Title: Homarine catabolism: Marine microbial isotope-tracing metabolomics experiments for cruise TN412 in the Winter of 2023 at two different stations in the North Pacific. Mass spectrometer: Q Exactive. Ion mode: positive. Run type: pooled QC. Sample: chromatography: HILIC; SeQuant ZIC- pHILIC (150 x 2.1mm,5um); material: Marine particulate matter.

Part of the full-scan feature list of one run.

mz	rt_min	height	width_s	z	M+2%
781.805	24.33	2.8e5	20	-	-
696.821	24.34	1.9e6	27	-	-
475.874	24.34	1.0e6	31	-	-
236.922	24.34	1.0e6	40	-	-
591.358	24.34	8.2e5	22	-	-
541.820	24.34	8.1e5	26	-	-
833.785	24.34	7.7e5	26	-	-
602.349	24.34	6.9e5	28	-	-
813.775	24.34	5.9e5	20	-	-
729.794	24.34	5.2e5	28	-	-
488.869	24.34	3.1e5	32	-	-
212.936	24.36	4.8e6	40	-	-
811.803	24.36	2.9e6	24	1	-
559.856	24.36	2.9e6	30	-	-
358.919	24.36	2.8e6	39	-	-
789.822	24.36	2.2e6	21	-	-
435.855	24.36	1.4e6	28	-	-
717.332	24.36	1.3e6	20	-	-
843.806	24.36	6.2e5	23	-	-
779.834	24.36	5.0e5	27	-	-
549.367	24.36	4.8e5	22	-	-
583.811	24.36	4.6e5	13	-	-
448.851	24.36	4.6e5	9	-	-
885.797	24.36	4.3e5	30	-	-
298.923	24.36	4.0e5	18	-	-
677.814	24.36	3.8e5	27	-	-
678.775	24.36	3.0e5	13	-	-
426.869	24.36	2.8e5	31	-	-
705.839	24.37	3.1e6	27	1	-
444.874	24.37	9.3e5	13	-	-
381.904	24.37	5.3e5	31	-	-
711.758	24.37	2.7e5	4	-	-
317.916	24.37	2.6e5	21	-	-
296.918	24.39	1.3e7	39	-	-
274.936	24.39	2.5e6	40	-	-
612.839	24.39	2.4e6	28	-	-
862.813	24.39	1.6e6	30	1	-
623.830	24.39	1.5e6	28	-	-
665.821	24.39	1.4e6	30	-	-
782.776	24.39	1.4e6	28	-	-
550.838	24.39	9.2e5	25	-	-
644.341	24.39	7.7e5	27	-	-
519.839	24.39	7.2e5	25	-	-
447.850	24.39	7.2e5	31	-	-
571.851	24.39	6.8e5	21	1	-
706.341	24.39	6.6e5	18	2	-
656.803	24.39	6.5e5	19	-	-
342.886	24.39	6.3e5	33	-	-
398.885	24.39	6.1e5	31	-	-
697.322	24.39	5.1e5	13	-	-
664.850	24.39	4.9e5	19	-	-
602.850	24.39	4.6e5	21	-	-
594.803	24.39	4.5e5	31	-	-
580.367	24.39	4.3e5	28	2	-
823.295	24.39	4.3e5	19	-	-
855.766	24.39	4.1e5	20	-	-
854.796	24.39	3.9e5	21	-	-
835.757	24.39	3.5e5	18	-	-
498.357	24.39	2.9e5	10	-	-
802.820	24.39	2.9e5	22	-	-
487.367	24.39	2.5e5	24	-	-
234.918	24.40	7.8e7	40	1	-
424.864	24.40	9.0e6	32	1	-
800.812	24.40	7.9e6	29	-	-
486.839	24.40	6.2e6	31	1	7
674.839	24.40	5.1e6	28	1	-
508.847	24.40	4.6e6	31	-	-
208.939	24.40	3.9e6	38	-	-
129.957	24.40	3.7e6	40	-	-
685.830	24.40	3.7e6	28	1	-
676.812	24.40	3.5e6	30	-	-
769.812	24.40	3.5e6	26	1	-
130.958	24.40	2.2e6	40	-	-
658.775	24.40	2.1e6	30	-	-
698.795	24.40	2.0e6	30	1	-
581.838	24.40	1.9e6	27	1	-
804.759	24.40	1.1e6	22	-	-
413.874	24.40	9.1e5	33	-	-
603.820	24.40	8.5e5	26	-	-
764.740	24.40	7.2e5	24	-	-
499.829	24.40	6.4e5	27	-	-
875.776	24.40	5.9e5	26	-	-
698.766	24.40	5.2e5	27	-	-
477.847	24.40	5.0e5	27	-	-
382.877	24.40	4.5e5	25	-	-
634.851	24.40	3.9e5	29	-	-
622.859	24.40	3.8e5	30	-	-
866.759	24.40	3.7e5	13	-	-
102.975	24.40	3.0e5	12	-	-
624.331	24.40	3.0e5	12	-	-
129.030	24.40	2.8e5	11	-	-
552.811	24.42	5.3e6	31	1	-
236.072	24.42	4.6e6	28	-	-
780.803	24.42	1.6e6	27	-	-
354.895	24.42	9.4e5	32	-	-
403.886	24.42	6.8e5	27	-	-
802.783	24.42	6.0e5	17	-	-
771.785	24.42	4.8e5	18	-	-
613.340	24.42	4.3e5	17	-	-
666.322	24.42	3.4e5	14	-	-
792.295	24.42	2.7e5	12	-	-
168.946	24.43	3.8e7	41	1	-
393.864	24.43	1.5e6	23	-	-
466.858	24.43	1.3e6	26	-	-
527.887	24.43	7.9e5	33	-	-
615.814	24.43	3.7e5	25	-	-
751.776	24.43	3.5e5	22	-	-
466.887	24.43	3.2e5	34	-	-
82.538	24.43	2.5e5	32	-	-
62.982	24.45	3.6e7	41	-	-
727.821	24.45	3.4e6	27	-	-
442.901	24.45	1.6e6	37	-	-
561.829	24.45	7.9e5	25	-	-
826.739	24.45	7.6e5	23	-	-
319.904	24.45	7.2e5	35	-	-
742.757	24.45	6.8e5	21	-	-
748.332	24.45	5.8e5	17	-	-
790.323	24.45	4.4e5	21	2	-
762.766	24.45	3.7e5	15	-	-
593.832	24.45	3.6e5	23	-	-
708.313	24.45	3.3e5	19	-	-
697.823	24.45	3.2e5	25	-	-
874.306	24.45	3.1e5	13	-	-
64.017	24.46	1.8e6	24	-	-
873.804	24.46	1.1e6	26	-	-
633.350	24.46	9.7e5	24	-	-
297.922	24.46	5.7e5	21	-	-
613.841	24.46	2.9e5	33	-	-
314.903	24.48	1.6e6	35	-	-
625.801	24.48	4.7e5	17	-	-
560.859	24.48	3.2e5	31	-	-
656.833	24.48	2.9e5	27	-	-
593.331	24.48	2.8e5	15	-	-
815.748	24.48	2.8e5	16	-	-
554.815	24.48	2.6e5	15	-	-
252.928	24.49	4.9e6	38	-	-
537.874	24.49	9.8e5	31	-	-
529.358	24.49	3.9e5	9	-	-
832.314	24.49	3.8e5	24	-	-
718.835	24.49	3.5e5	31	-	-
277.098	24.49	3.5e5	16	-	-
885.295	24.49	3.4e5	27	-	-
128.575	24.49	3.2e5	12	-	-
128.954	24.51	3.0e8	41	-	-
318.900	24.51	1.7e7	37	-	-
380.900	24.51	8.7e6	36	-	-
694.848	24.51	4.9e6	31	-	-
590.857	24.51	4.2e6	30	1	-
884.795	24.51	2.6e6	30	-	-
747.830	24.51	2.3e6	26	-	-
760.794	24.51	1.5e6	27	-	-
801.314	24.51	9.6e5	22	2	-
844.776	24.51	9.2e5	25	-	-
664.350	24.51	8.8e5	18	-	-
770.314	24.51	7.2e5	20	-	-
854.296	24.51	5.7e5	25	-	-
739.313	24.51	5.4e5	19	2	-
582.340	24.51	4.8e5	5	-	-
509.850	24.51	3.5e5	26	-	-
793.766	24.51	3.5e5	26	-	-
129.334	24.51	3.1e5	6	-	-
382.905	24.51	3.0e5	20	-	-
340.882	24.52	2.8e7	34	1	-
402.882	24.52	1.2e7	34	-	-
632.848	24.52	1.2e7	30	1	-
548.865	24.52	1.1e7	32	1	4
526.884	24.52	1.0e7	34	-	-
716.830	24.52	9.7e6	30	-	-
464.883	24.52	8.6e6	34	1	-
570.847	24.52	7.0e6	31	-	-
654.830	24.52	6.4e6	30	-	-
610.866	24.52	5.4e6	31	-	-
758.821	24.52	4.5e6	26	1	-
738.812	24.52	4.2e6	28	1	-
592.829	24.52	4.0e6	30	-	-
601.848	24.52	3.7e6	28	-	-
643.839	24.52	3.5e6	28	-	-
778.831	24.52	3.5e6	31	-	-
621.857	24.52	3.4e6	29	-	-
822.794	24.52	3.1e6	29	1	-
663.848	24.52	3.0e6	30	-	-
842.804	24.52	3.0e6	26	-	-
636.793	24.52	2.5e6	29	-	-
579.866	24.52	2.2e6	31	-	-
853.795	24.52	2.2e6	22	-	-
517.865	24.52	2.0e6	28	-	-
831.813	24.52	1.6e6	22	-	-
497.856	24.52	1.4e6	30	-	-
720.776	24.52	1.3e6	27	-	-
707.812	24.52	1.3e6	27	-	-
420.867	24.52	1.1e6	31	-	-
749.803	24.52	1.1e6	19	-	-
506.874	24.52	1.1e6	32	-	-
759.323	24.52	9.0e5	28	2	-
413.860	24.52	8.3e5	30	-	-
718.802	24.52	7.7e5	23	-	-
728.323	24.52	7.5e5	22	2	-
687.803	24.52	6.3e5	23	-	-
709.784	24.52	5.4e5	17	-	-
781.305	24.52	5.2e5	7	-	-
